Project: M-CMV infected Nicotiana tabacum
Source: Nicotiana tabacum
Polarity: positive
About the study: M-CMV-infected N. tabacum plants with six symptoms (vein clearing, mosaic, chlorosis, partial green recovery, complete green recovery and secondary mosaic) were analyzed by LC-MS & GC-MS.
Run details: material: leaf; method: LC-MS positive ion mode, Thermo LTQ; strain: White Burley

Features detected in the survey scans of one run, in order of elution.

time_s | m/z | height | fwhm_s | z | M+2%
33 | 536.3 | 2.2e4 | 2 | - | -
33 | 541.8 | 2.2e4 | 3 | - | -
33 | 474.8 | 2.2e4 | 3 | - | -
33 | 428.1 | 2.2e4 | 4 | - | -
33 | 287.9 | 2.1e4 | 4 | - | -
33 | 660.4 | 2.1e4 | 5 | - | -
33 | 467.3 | 2.1e4 | 4 | - | -
33 | 580.3 | 2.0e4 | 4 | - | -
33 | 951.7 | 2.0e4 | 3 | - | -
33 | 472.1 | 2.0e4 | 5 | - | -
33 | 439.8 | 1.9e4 | 4 | - | -
33 | 494.8 | 1.8e4 | 3 | - | -
33 | 756.0 | 1.7e4 | 3 | - | -
33 | 539.3 | 1.7e4 | 4 | - | -
33 | 571.8 | 1.7e4 | 3 | - | -
33 | 975.3 | 1.7e4 | 3 | - | -
33 | 354.2 | 1.6e4 | 5 | - | -
33 | 335.0 | 1.6e4 | 5 | - | -
33 | 361.8 | 1.6e4 | 4 | - | -
33 | 397.1 | 1.5e4 | 4 | - | -
33 | 578.1 | 1.5e4 | 3 | - | -
33 | 982.4 | 1.4e4 | 5 | - | -
33 | 585.0 | 1.4e4 | 4 | - | -
33 | 395.3 | 1.3e4 | 3 | - | -
33 | 156.1 | 6.2e4 | 4 | - | -
33 | 250.1 | 6.0e4 | 4 | - | -
33 | 260.8 | 5.8e4 | 3 | - | -
33 | 177.0 | 4.7e4 | 5 | - | -
33 | 474.3 | 4.3e4 | 3 | - | -
33 | 530.9 | 4.3e4 | 3 | - | -
33 | 516.8 | 4.1e4 | 3 | 1 | -
33 | 721.3 | 3.6e4 | 2 | - | -
33 | 183.1 | 3.5e4 | 4 | - | -
33 | 513.9 | 3.5e4 | 5 | - | -
33 | 263.9 | 3.5e4 | 4 | - | -
33 | 430.9 | 3.5e4 | 4 | - | -
33 | 460.5 | 3.4e4 | 3 | - | -
33 | 698.8 | 3.4e4 | 3 | - | -
33 | 264.8 | 3.3e4 | 4 | - | -
33 | 631.2 | 3.3e4 | 4 | - | -
33 | 473.4 | 3.2e4 | 4 | - | -
33 | 439.3 | 3.1e4 | 2 | - | -
33 | 675.3 | 3.0e4 | 3 | - | -
33 | 465.7 | 2.8e4 | 2 | - | -
33 | 564.5 | 2.8e4 | 2 | - | -
33 | 516.0 | 2.8e4 | 5 | - | -
33 | 479.8 | 2.6e4 | 5 | - | -
33 | 568.0 | 2.6e4 | 2 | - | -
33 | 266.7 | 2.6e4 | 2 | - | -
33 | 484.8 | 2.5e4 | 2 | - | -
33 | 680.7 | 2.5e4 | 5 | - | -
33 | 600.1 | 2.5e4 | 2 | - | -
33 | 540.9 | 2.4e4 | 4 | - | -
33 | 538.7 | 2.4e4 | 3 | - | -
33 | 853.0 | 2.3e4 | 5 | - | -
33 | 679.7 | 2.2e4 | 3 | - | -
33 | 697.6 | 2.2e4 | 4 | - | -
33 | 388.7 | 2.2e4 | 2 | - | -
33 | 723.1 | 2.1e4 | 3 | - | -
33 | 739.2 | 2.1e4 | 3 | - | -
33 | 598.0 | 2.1e4 | 4 | - | -
33 | 590.3 | 2.1e4 | 3 | - | -
33 | 728.1 | 2.1e4 | 7 | - | -
33 | 543.1 | 2.0e4 | 5 | - | -
33 | 594.1 | 2.0e4 | 5 | - | -
33 | 378.7 | 2.0e4 | 4 | - | -
33 | 477.5 | 1.9e4 | 4 | - | -
33 | 383.0 | 1.9e4 | 4 | - | -
33 | 724.1 | 1.8e4 | 2 | - | -
33 | 765.8 | 1.8e4 | 4 | - | -
33 | 809.3 | 1.7e4 | 4 | - | -
33 | 471.2 | 1.7e4 | 3 | - | -
33 | 802.0 | 1.7e4 | 3 | - | -
33 | 258.3 | 1.6e4 | 5 | - | -
33 | 821.2 | 1.6e4 | 4 | - | -
33 | 598.9 | 1.6e4 | 6 | - | -
33 | 833.1 | 1.6e4 | 3 | - | -
33 | 810.4 | 1.6e4 | 4 | - | -
33 | 546.1 | 1.5e4 | 2 | - | -
34 | 416.7 | 6.7e4 | 4 | - | -
34 | 194.1 | 6.3e4 | 5 | - | -
34 | 401.0 | 5.7e4 | 3 | - | -
34 | 417.6 | 5.4e4 | 2 | - | -
34 | 192.8 | 5.2e4 | 5 | - | -
34 | 430.2 | 5.1e4 | 4 | - | -
34 | 524.6 | 5.0e4 | 3 | 1 | -
34 | 414.8 | 4.6e4 | 3 | - | -
34 | 551.6 | 4.6e4 | 3 | - | -
34 | 346.8 | 4.5e4 | 2 | - | -
34 | 305.9 | 4.4e4 | 3 | - | -
34 | 286.9 | 4.4e4 | 6 | - | -
34 | 348.0 | 4.2e4 | 5 | - | -
34 | 160.1 | 4.1e4 | 4 | - | -
34 | 409.5 | 3.8e4 | 5 | - | -
34 | 209.1 | 3.7e4 | 4 | - | -
34 | 553.3 | 3.5e4 | 4 | 1 | -
34 | 401.9 | 3.5e4 | 5 | - | -
34 | 573.2 | 3.5e4 | 3 | - | -
34 | 517.6 | 3.4e4 | 4 | - | -
34 | 774.9 | 3.3e4 | 3 | - | -
